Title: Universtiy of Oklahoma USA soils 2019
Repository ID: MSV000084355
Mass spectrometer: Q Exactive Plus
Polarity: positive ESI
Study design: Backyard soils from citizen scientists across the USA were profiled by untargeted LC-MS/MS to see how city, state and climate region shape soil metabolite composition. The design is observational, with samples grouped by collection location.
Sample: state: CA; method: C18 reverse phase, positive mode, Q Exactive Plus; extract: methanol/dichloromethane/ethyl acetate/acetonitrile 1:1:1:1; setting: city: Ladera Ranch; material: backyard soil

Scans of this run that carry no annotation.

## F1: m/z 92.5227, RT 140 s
56.966=2%  58.962=1%  59.962=4%  60.914=1%  60.958=100%  72.009=2%  81.015=14%  84.006=1%  90.020=11%

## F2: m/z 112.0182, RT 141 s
56.965=50%  61.040=22%  68.008=28%  70.896=7%  70.942=16%  77.013=87%  84.081=14%  86.018=22%  89.002=100%  98.007=79%

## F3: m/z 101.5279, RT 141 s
56.965=100%  61.008=1%  70.013=19%  79.018=60%  88.024=17%  97.008=1%

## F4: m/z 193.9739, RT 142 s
58.066=25%  59.074=1%  107.049=16%  135.044=100%  152.946=1%  170.958=1%  170.973=1%

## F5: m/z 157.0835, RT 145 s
53.940=7%  56.965=100%  74.932=7%  74.938=14%  92.948=5%  97.992=22%  115.964=24%  116.002=15%  133.975=5%  157.084=6%

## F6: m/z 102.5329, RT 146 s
56.965=100%  70.013=13%  79.018=47%  85.029=1%  88.024=24%

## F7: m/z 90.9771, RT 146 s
56.965=100%  70.013=3%  79.018=16%  88.024=8%

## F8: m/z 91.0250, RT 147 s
56.965=100%  76.897=1%  77.013=1%  79.018=10%  88.023=7%

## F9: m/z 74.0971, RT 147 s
56.050=24%  57.034=8%  57.071=3%  71.030=1%  74.097=100%

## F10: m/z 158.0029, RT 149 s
56.965=3%  78.998=22%  84.960=2%  97.008=65%  106.992=59%  120.024=3%  125.003=100%  130.008=4%  148.018=5%  158.003=3%

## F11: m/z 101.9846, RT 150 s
56.965=100%  61.008=1%  70.013=12%  79.018=56%  88.024=27%  97.029=1%

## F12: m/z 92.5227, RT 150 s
59.962=2%  60.958=100%  69.051=2%  72.009=3%  81.015=12%  88.997=2%  90.020=14%

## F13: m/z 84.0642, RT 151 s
56.050=100%  60.958=12%  72.028=9%

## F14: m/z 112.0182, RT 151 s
56.965=53%  61.040=21%  68.008=32%  70.942=18%  77.013=81%  84.045=4%  84.081=11%  86.019=31%  89.002=100%  98.008=57%

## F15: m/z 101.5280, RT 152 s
56.965=100%  61.008=2%  70.013=21%  79.018=61%  88.023=18%  97.008=1%

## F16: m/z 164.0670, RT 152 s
82.014=11%  84.960=10%  100.025=100%  116.966=12%  117.966=21%  118.035=20%  123.041=10%  139.982=9%  140.982=32%  141.025=76%

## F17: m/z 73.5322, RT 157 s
50.806=3%  51.336=3%  52.174=3%  56.050=100%  57.034=35%  57.071=5%  62.890=3%  66.899=3%  71.030=27%

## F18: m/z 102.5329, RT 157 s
56.965=100%  68.012=1%  70.013=9%  79.018=51%  88.023=21%

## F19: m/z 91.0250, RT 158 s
56.965=100%  70.013=2%  74.008=2%  77.013=2%  79.018=12%  88.023=9%

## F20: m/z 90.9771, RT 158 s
56.965=100%  70.013=5%  77.013=2%  79.018=15%  88.024=8%

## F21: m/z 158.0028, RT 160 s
56.965=3%  60.987=2%  78.997=22%  97.008=63%  106.992=56%  120.024=3%  125.003=100%  130.008=5%  148.018=5%  158.003=3%

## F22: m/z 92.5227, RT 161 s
59.962=3%  60.958=100%  62.983=2%  81.015=14%  90.020=14%

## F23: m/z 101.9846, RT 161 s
56.965=100%  61.008=1%  70.013=13%  79.018=51%  88.024=26%  97.029=1%

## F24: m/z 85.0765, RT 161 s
56.965=100%  57.034=5%  57.054=12%  57.071=4%  67.055=3%  68.025=19%  68.050=4%  71.952=48%  85.077=14%

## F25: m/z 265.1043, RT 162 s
57.070=6%  74.093=5%  84.960=51%  178.984=5%  218.911=6%  223.929=28%  230.979=9%  232.934=28%  265.104=100%

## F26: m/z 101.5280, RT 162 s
56.965=100%  61.008=2%  70.013=21%  79.018=61%  88.024=16%

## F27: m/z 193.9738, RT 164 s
56.966=1%  58.066=28%  59.074=1%  107.049=17%  135.044=100%  152.947=1%  170.958=2%  170.973=1%

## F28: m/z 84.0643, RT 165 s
56.050=100%  60.958=9%  67.055=5%

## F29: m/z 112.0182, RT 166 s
56.966=42%  61.040=18%  68.008=31%  70.942=5%  77.013=72%  84.081=4%  86.018=21%  88.005=5%  89.002=100%  98.008=57%

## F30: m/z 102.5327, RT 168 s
56.965=100%  70.013=10%  79.018=40%  88.024=17%

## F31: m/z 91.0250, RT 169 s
56.965=100%  68.008=2%  70.013=4%  73.085=1%  74.976=1%  77.013=3%  79.018=14%  88.023=7%

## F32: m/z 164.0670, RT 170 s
81.945=9%  82.014=13%  84.960=10%  100.025=100%  117.966=12%  118.035=26%  123.040=9%  140.982=27%  141.025=65%  164.070=8%

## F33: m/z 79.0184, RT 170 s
56.965=100%  58.505=8%  61.011=9%  62.019=2%  63.998=17%  67.511=13%  71.515=3%  76.516=4%  79.018=5%  79.022=31%

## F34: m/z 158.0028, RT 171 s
56.965=3%  60.987=2%  78.998=21%  97.008=64%  106.992=59%  120.024=3%  125.003=100%  130.008=5%  148.018=6%  158.003=3%

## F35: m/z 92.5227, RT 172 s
57.142=4%  60.502=6%  60.958=100%  69.507=24%  70.719=7%  70.723=11%  81.015=21%  85.099=4%

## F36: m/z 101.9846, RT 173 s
56.965=100%  61.008=1%  70.013=15%  79.018=50%  88.023=26%  97.029=1%

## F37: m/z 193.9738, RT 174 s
56.965=1%  58.066=26%  59.074=1%  107.049=18%  135.044=100%  152.947=1%  170.973=1%

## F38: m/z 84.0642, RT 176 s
56.050=100%  60.958=3%  69.058=2%  72.028=3%

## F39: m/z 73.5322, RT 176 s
55.055=3%  56.050=100%  56.058=14%  57.034=28%  57.070=6%  63.055=4%  69.589=3%  71.030=19%

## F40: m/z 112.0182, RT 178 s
56.965=41%  61.040=15%  68.008=19%  70.942=8%  77.013=71%  84.081=7%  86.018=25%  88.953=4%  89.002=100%  98.008=44%

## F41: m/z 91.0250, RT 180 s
51.273=3%  55.575=4%  56.965=100%  62.649=4%  65.503=4%  67.510=14%  69.130=3%  76.516=6%  79.018=9%  88.023=15%

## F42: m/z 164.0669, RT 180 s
81.946=8%  82.014=18%  100.025=100%  116.966=9%  117.966=15%  118.035=21%  123.040=13%  139.982=10%  140.982=27%  141.025=57%

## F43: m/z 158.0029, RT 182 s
56.965=3%  78.998=23%  97.008=64%  106.992=55%  112.076=2%  120.024=4%  125.003=100%  130.008=7%  148.018=7%  158.003=3%

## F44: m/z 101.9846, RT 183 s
56.965=100%  61.008=1%  70.013=15%  79.018=59%  88.024=25%

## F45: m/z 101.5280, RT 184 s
56.965=100%  61.008=1%  70.013=22%  79.018=57%  88.024=15%

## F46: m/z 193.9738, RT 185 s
56.965=1%  58.066=26%  59.074=1%  107.049=18%  135.044=100%  152.947=1%  170.958=1%

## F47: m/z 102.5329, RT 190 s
56.965=100%  70.013=12%  79.018=44%  88.023=17%

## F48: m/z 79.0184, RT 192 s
51.073=4%  56.965=100%  58.505=7%  59.833=4%  61.011=28%  63.998=52%  67.511=11%  71.392=7%  76.516=6%  79.022=94%

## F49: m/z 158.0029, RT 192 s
56.965=4%  60.987=2%  78.998=23%  97.008=67%  106.992=59%  120.024=4%  125.002=100%  130.008=7%  148.018=8%  158.003=3%

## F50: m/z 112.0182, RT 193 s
56.965=50%  61.040=23%  68.008=39%  70.942=7%  77.013=100%  84.082=9%  86.019=29%  89.002=93%  98.007=61%  107.001=4%

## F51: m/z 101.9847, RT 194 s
56.965=100%  70.013=14%  79.018=54%  88.024=25%

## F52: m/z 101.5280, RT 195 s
56.965=100%  61.008=2%  70.013=21%  79.018=56%  88.023=15%

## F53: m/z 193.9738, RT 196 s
56.965=2%  58.066=24%  59.074=1%  107.049=16%  135.044=100%  141.970=1%  152.946=1%  170.957=2%  176.070=1%

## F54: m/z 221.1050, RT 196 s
56.965=2%  84.960=1%  90.977=28%  156.974=12%  174.985=100%  179.990=8%  192.996=1%  198.001=40%

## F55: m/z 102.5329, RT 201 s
56.965=100%  70.013=9%  79.018=42%  88.024=20%

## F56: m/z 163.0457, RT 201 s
80.945=32%  84.960=12%  98.956=10%  105.034=5%  116.966=56%  122.019=6%  138.034=7%  139.982=100%  140.030=100%  163.046=48%

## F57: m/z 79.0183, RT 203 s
56.965=52%  58.642=5%  61.011=23%  63.998=62%  64.739=4%  71.391=9%  79.022=100%

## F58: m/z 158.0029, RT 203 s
56.966=4%  60.987=2%  78.998=24%  97.008=67%  106.992=61%  120.024=5%  125.003=100%  130.008=6%  148.018=7%  158.003=3%

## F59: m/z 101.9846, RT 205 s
56.965=100%  61.008=1%  70.013=15%  79.018=53%  88.024=27%

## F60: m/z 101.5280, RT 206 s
56.965=100%  61.008=2%  70.013=21%  79.018=58%  88.023=16%

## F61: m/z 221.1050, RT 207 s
56.966=2%  84.960=1%  90.977=29%  138.964=2%  156.974=14%  174.985=100%  175.026=3%  179.990=8%  193.038=1%  198.001=46%

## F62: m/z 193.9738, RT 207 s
54.035=2%  56.966=8%  58.066=28%  72.081=4%  107.049=18%  135.044=100%  150.077=2%  152.947=2%  170.973=2%  174.007=2%

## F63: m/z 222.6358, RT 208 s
72.081=36%  158.970=7%  174.985=4%  176.980=100%  181.986=8%  193.122=2%  194.991=14%  199.996=71%  211.128=3%  212.095=4%

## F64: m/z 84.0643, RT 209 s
55.055=6%  56.050=100%  57.071=39%

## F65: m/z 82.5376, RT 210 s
53.039=5%  55.055=100%  56.050=4%  56.966=16%  58.961=3%  67.043=2%  71.030=23%  80.035=5%

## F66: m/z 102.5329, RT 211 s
56.965=100%  70.013=10%  79.018=44%  88.023=22%

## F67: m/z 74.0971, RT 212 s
56.050=17%  57.034=6%  57.071=2%  74.097=100%

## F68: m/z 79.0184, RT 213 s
56.966=39%  61.011=9%  61.557=6%  63.383=5%  63.998=47%  64.513=5%  67.010=5%  71.392=6%  79.022=100%

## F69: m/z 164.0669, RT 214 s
56.966=6%  81.945=7%  82.014=20%  100.025=100%  117.966=10%  118.035=26%  123.041=15%  139.982=6%  140.982=18%  141.025=41%

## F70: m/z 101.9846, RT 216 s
56.965=100%  61.008=1%  70.013=16%  79.018=55%  88.024=25%  97.029=1%

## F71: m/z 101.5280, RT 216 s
56.965=100%  61.008=2%  70.013=21%  79.018=57%  88.023=16%

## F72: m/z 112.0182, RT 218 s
50.917=4%  56.965=45%  61.040=21%  68.008=31%  77.013=83%  84.081=5%  86.019=19%  89.002=100%  97.010=6%  98.007=60%

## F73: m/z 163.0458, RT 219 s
80.946=22%  84.960=10%  98.956=7%  105.034=3%  116.966=35%  122.019=7%  138.034=6%  139.982=67%  140.030=100%  163.046=49%

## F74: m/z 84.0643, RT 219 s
56.050=100%  57.071=6%  67.055=3%

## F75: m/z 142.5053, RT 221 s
56.943=2%  60.958=11%  60.987=5%  72.938=6%  78.997=16%  97.008=35%  102.013=12%  113.964=7%  120.024=100%  138.034=5%

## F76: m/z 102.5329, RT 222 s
56.965=100%  70.013=14%  79.018=44%  88.023=23%

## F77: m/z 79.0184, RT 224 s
53.990=5%  56.965=24%  57.396=4%  61.011=26%  63.998=50%  64.394=4%  71.390=9%  79.022=100%

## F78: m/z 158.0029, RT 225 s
56.966=3%  78.998=21%  97.008=64%  106.992=61%  112.076=3%  120.024=6%  125.003=100%  130.008=9%  148.018=9%  158.003=4%

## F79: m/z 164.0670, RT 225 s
56.966=6%  82.014=19%  100.025=100%  102.092=6%  116.966=6%  118.035=25%  123.040=15%  140.982=12%  141.025=43%  164.070=7%

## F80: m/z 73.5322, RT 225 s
51.341=4%  52.672=4%  56.050=100%  56.692=4%  57.034=29%  57.070=7%  71.531=5%  71.534=5%

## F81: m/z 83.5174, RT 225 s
55.055=11%  56.050=100%  66.083=9%

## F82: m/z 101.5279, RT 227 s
56.965=100%  61.008=2%  70.013=20%  79.018=57%  88.023=15%

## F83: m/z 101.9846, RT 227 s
56.965=100%  61.008=1%  70.013=12%  79.018=55%  88.023=25%

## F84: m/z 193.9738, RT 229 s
56.965=2%  58.066=24%  59.074=1%  107.049=18%  135.044=100%  149.060=1%  152.947=1%  170.957=2%  176.070=2%

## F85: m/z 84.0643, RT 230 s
55.055=3%  56.050=100%  67.055=5%  70.895=5%

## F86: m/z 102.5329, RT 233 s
56.965=100%  61.008=1%  70.013=13%  79.018=47%  88.023=21%

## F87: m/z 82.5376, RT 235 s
55.055=100%  56.966=98%  68.012=20%  71.030=43%

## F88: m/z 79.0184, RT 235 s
56.966=13%  60.203=5%  61.011=35%  63.998=62%  71.388=6%  71.391=13%  79.022=100%

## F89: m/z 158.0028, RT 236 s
56.965=4%  78.998=24%  97.008=65%  106.992=58%  112.112=3%  120.024=6%  125.002=100%  130.008=10%  148.018=10%  158.003=3%

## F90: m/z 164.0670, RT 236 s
58.066=5%  82.014=16%  100.025=100%  117.966=7%  118.035=21%  123.040=16%  140.030=5%  140.982=11%  141.025=37%  164.070=5%

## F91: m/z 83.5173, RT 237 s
55.055=12%  56.050=100%  60.959=12%

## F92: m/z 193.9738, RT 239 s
56.965=2%  58.066=27%  59.074=1%  107.049=19%  135.044=100%  170.957=2%  176.071=1%

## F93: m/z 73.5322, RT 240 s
55.011=4%  56.050=100%  56.058=17%  57.034=33%  57.071=19%  57.717=4%  58.822=4%  64.969=4%  71.776=5%

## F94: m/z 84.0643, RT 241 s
56.050=100%  70.999=4%

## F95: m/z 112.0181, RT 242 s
56.965=45%  61.040=16%  62.965=4%  68.008=36%  77.013=100%  86.019=34%  88.005=5%  89.002=68%  94.029=4%  98.008=55%

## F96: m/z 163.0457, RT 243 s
80.946=14%  84.960=7%  98.956=6%  105.034=3%  116.966=25%  122.019=7%  138.034=7%  139.982=48%  140.030=100%  163.046=51%

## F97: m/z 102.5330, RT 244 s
56.965=100%  70.013=11%  79.018=44%  88.024=24%

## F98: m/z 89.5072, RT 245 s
61.029=19%  70.066=9%  72.045=7%  72.081=100%

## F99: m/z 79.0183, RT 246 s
61.011=19%  63.998=49%  71.392=5%  79.022=100%

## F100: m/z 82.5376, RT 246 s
55.055=48%  56.966=49%  66.085=23%  71.030=100%
